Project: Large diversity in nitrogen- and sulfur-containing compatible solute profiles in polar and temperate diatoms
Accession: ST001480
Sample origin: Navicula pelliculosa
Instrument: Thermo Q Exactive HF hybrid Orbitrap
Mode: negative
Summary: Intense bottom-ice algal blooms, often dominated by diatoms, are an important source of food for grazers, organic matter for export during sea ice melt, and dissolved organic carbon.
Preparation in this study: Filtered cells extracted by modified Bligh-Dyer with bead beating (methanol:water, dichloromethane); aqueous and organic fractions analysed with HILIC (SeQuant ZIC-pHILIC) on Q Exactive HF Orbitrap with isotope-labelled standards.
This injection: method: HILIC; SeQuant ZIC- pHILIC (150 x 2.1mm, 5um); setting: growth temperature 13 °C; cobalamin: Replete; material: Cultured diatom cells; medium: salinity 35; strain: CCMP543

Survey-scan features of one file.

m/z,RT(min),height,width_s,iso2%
132.056,14.60,2.0e6,4,-
91.029,14.60,1.7e6,4,-
145.051,14.60,1.5e6,5,-
68.013,14.60,1.2e6,5,-
65.013,14.60,1.1e6,6,-
136.051,14.60,1.1e6,4,-
92.024,14.60,9.7e5,6,-
148.051,14.60,9.2e5,4,-
163.062,14.60,9.0e5,4,-
131.035,14.60,8.7e5,4,-
134.035,14.60,8.7e5,4,-
122.035,14.60,8.3e5,7,-
82.029,14.60,8.3e5,4,-
82.040,14.60,7.7e5,4,-
120.056,14.60,7.6e5,4,-
150.066,14.60,7.5e5,4,-
81.045,14.60,7.1e5,6,-
60.983,14.61,1.2e6,4,-
80.964,14.61,7.4e5,46,-
61.000,14.67,1.2e6,12,-
60.983,14.69,1.3e6,3,-
61.987,14.71,2.1e6,12,-
60.983,14.82,1.2e6,10,-
74.993,14.89,1.3e6,70,-
96.959,14.96,3.3e7,4,-
98.955,14.96,1.4e6,4,-
121.051,14.96,7.0e5,9,-
106.040,14.97,7.0e6,9,-
61.000,14.99,1.2e6,20,-
65.013,14.99,7.9e5,7,-
60.983,15.02,1.1e6,9,-
116.927,15.07,1.5e6,82,-
60.983,15.11,9.6e5,5,-
61.001,15.18,1.2e6,6,-
107.036,15.25,1.3e6,8,-
90.970,15.27,9.1e5,89,-
60.983,15.29,1.3e6,11,-
145.051,15.33,1.0e6,13,-
60.983,15.35,1.1e6,4,-
65.013,15.41,1.2e6,4,-
60.983,15.41,1.2e6,15,-
61.001,15.62,1.0e6,7,-
60.983,15.68,1.2e6,16,-
61.000,15.71,1.4e6,76,-
131.035,15.73,8.3e5,4,-
60.983,15.85,1.3e6,10,-
107.035,15.91,2.7e6,6,-
109.040,15.91,2.1e6,21,-
91.029,15.91,1.3e6,12,-
65.013,15.91,9.6e5,5,-
68.013,15.91,9.1e5,5,-
92.024,15.91,8.9e5,4,-
148.051,15.91,7.5e5,6,-
66.009,15.91,7.1e5,6,-
82.029,15.91,7.1e5,5,-
60.983,15.94,1.2e6,9,-
61.001,15.99,9.8e5,7,-
145.051,16.07,1.4e6,5,-
105.045,16.07,1.0e6,4,-
131.035,16.07,8.5e5,8,-
61.001,16.07,7.3e5,6,-
60.983,16.10,1.2e6,8,-
96.959,16.22,4.7e6,48,-
60.983,16.24,1.2e6,18,-
106.040,16.32,8.9e6,7,-
83.024,16.32,2.9e6,4,-
109.040,16.32,2.8e6,3,-
107.035,16.32,2.7e6,7,-
145.051,16.32,1.3e6,6,-
68.013,16.32,9.3e5,6,-
148.051,16.32,9.2e5,6,-
136.051,16.32,8.6e5,6,-
65.013,16.33,1.1e6,4,-
92.024,16.33,8.9e5,6,-
163.062,16.33,8.0e5,5,-
82.029,16.33,7.3e5,5,-
122.035,16.33,7.1e5,6,-
60.983,16.38,1.3e6,10,-
61.001,16.38,7.1e5,6,-
94.979,16.41,1.7e6,33,-
74.993,16.41,1.5e6,116,-
106.040,16.50,6.8e6,7,-
65.013,16.52,1.0e6,7,-
131.035,16.52,7.2e5,6,-
136.051,16.55,9.2e5,7,-
61.000,16.57,1.2e6,22,-
60.983,16.66,1.2e6,22,-
60.983,16.69,1.3e6,10,-
96.959,16.77,3.6e6,8,-
60.983,16.82,1.3e6,14,-
65.013,16.85,9.0e5,4,-
68.013,16.85,8.5e5,4,-
94.979,16.91,1.6e6,14,-
65.013,16.97,1.4e6,6,-
68.013,16.97,9.4e5,11,-
131.035,16.97,7.9e5,8,-
96.959,17.10,2.0e6,20,-
94.979,17.19,1.6e6,20,-
65.013,17.22,1.0e6,4,-
74.993,17.30,1.9e6,54,-
60.983,17.35,1.2e6,25,-
109.040,17.37,2.6e6,8,-
83.024,17.37,2.3e6,6,-
91.029,17.37,1.6e6,8,-
65.013,17.37,1.0e6,6,-
68.013,17.37,1.0e6,6,-
82.029,17.37,8.1e5,7,-
134.035,17.37,8.1e5,8,-
122.035,17.37,7.0e5,7,-
60.983,17.43,1.3e6,22,-
96.959,17.44,2.0e6,18,-
61.001,17.46,1.3e6,43,-
60.983,17.46,9.3e5,5,-
94.979,17.49,1.5e6,21,-
60.967,17.55,9.3e5,8,-
80.964,17.62,7.4e5,145,-
156.012,17.63,9.6e6,728,-
90.970,17.66,1.1e6,86,-
118.040,17.66,8.2e5,5,-
132.056,17.68,1.8e6,8,-
145.051,17.68,1.2e6,4,-
131.035,17.68,1.0e6,5,-
130.040,17.68,7.6e5,7,-
157.051,17.68,7.5e5,4,-
163.062,17.68,7.4e5,5,-
96.959,17.71,1.8e6,8,-
61.001,17.76,1.3e6,23,-
68.013,17.80,9.2e5,6,-
148.051,17.80,8.6e5,6,-
105.045,17.80,7.8e5,8,-
120.056,17.80,7.2e5,8,-
68.013,18.04,1.1e6,6,-
61.000,18.10,1.2e6,24,-
60.983,18.12,1.1e6,18,-
96.959,18.13,1.6e6,9,-
65.013,18.13,1.6e6,6,-
96.959,18.27,1.7e6,8,-
60.983,18.38,1.2e6,12,-
96.959,18.41,2.1e6,27,-
61.001,18.45,1.3e6,19,-
65.013,18.46,1.1e6,6,-
106.040,18.48,8.2e6,24,-
109.040,18.48,2.6e6,9,-
83.024,18.48,2.3e6,9,-
91.029,18.48,1.5e6,9,-
68.013,18.48,9.3e5,9,-
136.051,18.48,8.6e5,9,-
92.024,18.48,8.3e5,8,-
82.029,18.48,8.2e5,8,-
148.051,18.48,8.0e5,9,-
107.035,18.49,3.6e6,9,-
131.035,18.49,9.8e5,7,-
122.035,18.49,8.2e5,15,-
118.040,18.49,7.3e5,21,-
60.983,18.51,1.2e6,13,-
121.051,18.62,7.6e5,5,-
60.967,18.68,7.5e5,6,-
94.979,18.74,1.5e6,11,-
60.983,18.74,1.2e6,14,-
60.967,18.82,1.0e6,8,-
61.016,18.82,7.5e5,7,-
173.104,18.83,5.4e6,32,-
131.082,18.91,1.4e6,35,-
106.040,18.98,8.5e6,5,-
83.024,18.98,3.5e6,4,-
107.035,18.98,2.7e6,4,-
91.029,18.98,1.8e6,4,-
65.013,18.98,1.5e6,4,-
145.051,18.98,1.3e6,4,-
68.013,18.98,1.2e6,4,-
92.024,18.98,9.7e5,4,-
148.051,18.98,9.4e5,4,-
136.051,18.98,9.1e5,5,-
122.035,18.98,8.9e5,4,-
82.029,18.98,8.9e5,4,-
134.035,18.98,8.3e5,4,-
105.045,18.98,8.3e5,4,-
163.062,18.98,7.3e5,4,-
120.056,18.98,7.2e5,5,-
94.979,19.04,1.3e6,15,-
94.979,19.11,1.4e6,4,-
107.036,19.14,1.4e6,7,-
96.959,19.20,1.6e6,44,-
60.983,19.26,1.3e6,6,-
60.967,19.35,9.3e5,6,-
61.001,19.37,1.1e6,12,-
60.008,19.38,1.8e6,401,-
60.983,19.38,1.2e6,10,-
107.035,19.43,3.3e6,9,-
109.040,19.43,2.6e6,12,-
145.051,19.43,1.1e6,11,-
122.035,19.43,8.5e5,6,-
136.051,19.43,7.9e5,12,-
130.040,19.43,7.1e5,5,-
65.013,19.45,1.5e6,5,-
60.983,19.49,1.2e6,20,-
94.979,19.54,1.4e6,144,-
61.000,19.54,1.3e6,68,-
62.996,19.55,7.7e6,727,-
65.013,19.55,9.9e5,4,-
131.035,19.55,7.8e5,7,-
121.051,19.57,8.0e5,6,-
60.967,19.60,7.6e5,6,-
60.983,19.68,1.2e6,13,-
61.001,19.77,1.4e6,37,-
96.959,19.96,1.4e6,27,-
74.993,19.99,1.9e6,138,-
83.024,20.02,2.2e6,6,-
60.983,20.05,1.2e6,18,-
106.040,20.10,1.0e7,18,-
83.024,20.10,4.2e6,5,-
109.040,20.10,4.1e6,11,-
107.035,20.10,4.0e6,12,-
65.013,20.10,2.4e6,4,-
132.056,20.10,2.1e6,20,-
68.013,20.10,2.0e6,9,-
91.029,20.10,2.0e6,22,-
136.051,20.10,1.6e6,6,-
92.024,20.10,1.6e6,10,-
145.051,20.10,1.5e6,15,-
148.051,20.10,1.2e6,18,-
163.062,20.10,1.2e6,11,-
66.009,20.10,1.2e6,5,-
122.035,20.10,1.2e6,11,-
82.029,20.10,1.1e6,11,-
134.035,20.10,9.9e5,13,-
95.024,20.10,9.8e5,5,-
120.056,20.10,9.4e5,24,-
65.997,20.10,9.4e5,5,-
110.035,20.10,9.0e5,4,-
131.035,20.10,8.7e5,13,-
107.024,20.10,8.2e5,11,-
108.019,20.10,8.1e5,5,-
86.024,20.10,7.5e5,11,-
105.045,20.10,7.3e5,27,-
90.970,20.26,1.5e6,159,-
60.983,20.26,1.2e6,32,-
61.001,20.27,8.2e5,7,-
61.000,20.34,1.3e6,12,-
106.040,20.48,9.1e6,9,-
109.040,20.48,3.1e6,29,-
61.000,20.48,1.3e6,27,-
145.051,20.48,1.3e6,5,-
163.062,20.48,9.8e5,7,-
134.035,20.48,8.3e5,6,-
131.035,20.48,7.5e5,7,-
107.035,20.49,3.4e6,6,-
83.024,20.49,2.8e6,16,-
132.056,20.49,1.9e6,29,-
121.051,20.49,9.0e5,7,-
60.983,20.54,1.2e6,19,-
60.008,20.59,1.7e6,103,-
61.001,20.59,1.3e6,6,-
60.983,20.68,1.2e6,8,-
61.017,20.68,8.3e5,10,-
60.967,20.68,7.8e5,7,-
107.036,20.74,1.4e6,8,-
60.967,20.78,7.3e5,6,-
61.000,20.81,1.2e6,35,-
120.056,20.84,8.6e5,23,-
60.983,20.93,1.3e6,12,-
61.001,21.06,8.3e5,7,-
60.983,21.09,1.3e6,23,-
109.040,21.15,2.2e6,6,-
61.001,21.18,1.3e6,16,-
109.040,21.23,2.5e6,5,-
90.970,21.31,1.5e6,68,-
61.001,21.42,1.1e6,8,-
74.993,21.44,2.0e6,82,-
121.051,21.50,9.2e5,22,-
150.066,21.50,7.0e5,23,-
109.040,21.53,6.9e6,6,-
134.035,21.53,3.4e6,5,-
107.035,21.53,3.4e6,28,-
82.029,21.53,3.3e6,5,-
136.051,21.53,2.6e6,5,-
119.024,21.53,2.2e6,5,-
148.051,21.53,2.0e6,6,-
124.051,21.53,1.8e6,5,-
121.040,21.53,1.7e6,5,-
131.035,21.53,1.5e6,4,-
117.020,21.53,1.4e6,5,-
116.024,21.53,1.3e6,5,-
105.045,21.53,1.2e6,9,-
149.046,21.53,1.2e6,5,-
81.045,21.53,1.2e6,7,-
139.050,21.53,1.2e6,5,-
118.040,21.53,1.0e6,6,-
161.046,21.53,1.0e6,5,-
175.062,21.53,9.1e5,6,-
130.040,21.53,8.9e5,16,-
191.057,21.53,8.3e5,5,-
123.055,21.53,8.0e5,7,-
133.040,21.53,7.6e5,5,-
151.050,21.53,7.3e5,8,-
